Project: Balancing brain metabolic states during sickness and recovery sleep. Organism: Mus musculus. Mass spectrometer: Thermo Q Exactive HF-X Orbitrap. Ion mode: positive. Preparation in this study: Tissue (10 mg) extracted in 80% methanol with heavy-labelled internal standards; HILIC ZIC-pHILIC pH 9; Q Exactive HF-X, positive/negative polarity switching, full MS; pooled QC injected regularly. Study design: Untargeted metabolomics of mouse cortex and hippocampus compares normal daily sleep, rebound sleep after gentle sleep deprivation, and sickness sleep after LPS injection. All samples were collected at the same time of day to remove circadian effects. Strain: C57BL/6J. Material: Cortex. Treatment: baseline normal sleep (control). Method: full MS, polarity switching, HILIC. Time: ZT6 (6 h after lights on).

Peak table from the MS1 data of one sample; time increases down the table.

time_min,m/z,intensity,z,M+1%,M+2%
0.15,85.0760,9.1e5,-,-,-
0.25,194.0846,4.9e6,-,-,-
0.27,85.0760,7.7e5,-,-,-
0.27,112.0869,6.3e5,-,-,-
0.27,110.0713,4.6e5,-,-,-
0.33,97.0760,2.9e5,-,-,-
0.34,86.0600,1.1e6,-,-,-
0.36,194.0845,4.8e6,-,-,-
0.36,98.0712,1.3e6,-,-,-
0.36,85.0760,8.7e5,-,-,-
0.46,114.0662,1.9e6,-,-,-
0.46,212.0698,2.6e5,-,-,-
0.48,194.0846,4.7e6,-,-,-
0.48,212.0901,2.7e5,-,-,-
0.50,135.1015,3.4e6,-,-,-
0.55,85.0760,5.9e5,-,-,-
0.65,194.0846,4.6e6,-,-,-
0.69,86.0600,1.1e6,-,-,-
0.71,114.0662,1.8e6,-,-,-
0.76,85.0760,8.7e5,-,-,-
0.80,194.0846,5.0e6,-,-,-
0.80,212.0902,2.8e5,-,-,-
0.84,85.0760,1.6e6,-,-,-
0.86,132.1019,1.4e6,-,-,-
0.90,98.0713,1.6e6,-,-,-
0.90,103.0866,8.2e5,-,-,-
0.90,112.0869,7.6e5,-,-,-
0.90,110.0713,6.2e5,-,-,-
0.90,126.1026,5.0e5,-,-,-
0.90,84.0556,4.8e5,-,-,-
0.90,97.0761,3.7e5,-,-,-
0.90,76.0393,2.8e5,-,-,-
0.90,212.0699,2.6e5,-,-,-
0.90,73.0760,2.5e5,-,-,-
0.92,122.0713,2.9e5,-,-,-
1.01,125.0710,4.2e6,-,-,-
1.01,212.0892,3.2e5,-,-,-
1.07,212.0903,3.3e5,-,-,-
1.11,239.1389,4.7e6,-,-,-
1.11,212.1195,2.7e5,-,-,-
1.16,110.0713,6.0e5,-,-,-
1.16,122.0713,4.5e5,-,-,-
1.16,126.1026,3.0e5,-,-,-
1.20,140.0819,5.7e5,-,-,-
1.20,137.0822,4.4e5,-,-,-
1.20,85.0760,3.6e5,-,-,-
1.20,484.7879,3.4e5,2,65,-
1.20,323.5276,3.2e5,3,62,-
1.22,194.0846,5.1e6,-,-,-
1.22,671.3105,4.4e5,1,39,-
1.22,422.5918,3.0e5,-,-,-
1.22,867.5167,2.9e5,-,-,-
1.22,362.2767,2.6e5,-,-,-
1.24,385.2734,5.3e6,1,25,4
1.24,239.1389,4.8e6,-,-,-
1.24,577.5188,2.0e6,1,45,9
1.24,475.2969,1.8e6,1,31,-
1.24,884.5433,1.4e6,1,75,25
1.24,672.3420,8.7e5,1,35,-
1.24,384.5817,8.4e5,3,66,-
1.24,492.3234,7.8e5,1,27,-
1.24,655.3157,6.5e5,1,39,-
1.24,766.5585,5.5e5,1,50,-
1.24,540.4255,5.0e5,-,-,-
1.24,288.6882,3.5e5,-,-,-
1.24,816.5747,3.5e5,1,51,-
1.24,359.7336,3.3e5,-,-,-
1.24,478.9744,3.3e5,3,87,-
1.24,419.2342,3.3e5,-,-,-
1.24,359.4825,3.2e5,-,-,-
1.24,688.4990,2.6e5,-,-,-
1.24,82.9892,2.5e5,-,-,-
1.26,263.0079,2.4e6,-,-,-
1.26,350.2065,2.2e6,2,43,-
1.26,434.7798,1.8e6,2,51,-
1.26,290.1890,1.6e6,3,38,-
1.26,904.5905,1.3e6,1,63,16
1.26,532.3160,1.3e6,1,31,-
1.26,551.3339,1.3e6,1,28,-
1.26,880.5118,9.0e5,1,48,-
1.26,491.7956,5.5e5,2,78,-
1.26,328.1996,5.0e5,3,97,-
1.26,352.2973,4.4e5,-,-,-
1.26,244.9974,4.4e5,-,-,-
1.26,92.9476,4.1e5,-,-,-
1.26,332.1845,3.5e5,-,-,-
1.26,227.1277,3.5e5,-,-,-
1.26,430.5281,3.4e5,-,-,-
1.26,840.5749,3.3e5,1,68,-
1.26,338.2029,2.6e5,-,-,-
1.26,568.4566,2.6e5,-,-,-
1.26,692.5224,2.6e5,-,-,-
1.26,92.9486,2.5e5,-,-,-
1.28,627.5345,4.5e6,1,43,9
1.28,599.5032,2.4e6,1,44,-
1.28,788.5431,2.0e6,1,47,-
1.28,339.2891,1.8e6,1,21,-
1.28,625.5188,1.6e6,1,44,-
1.28,517.3052,1.5e6,1,29,-
1.28,790.5590,1.4e6,1,49,-
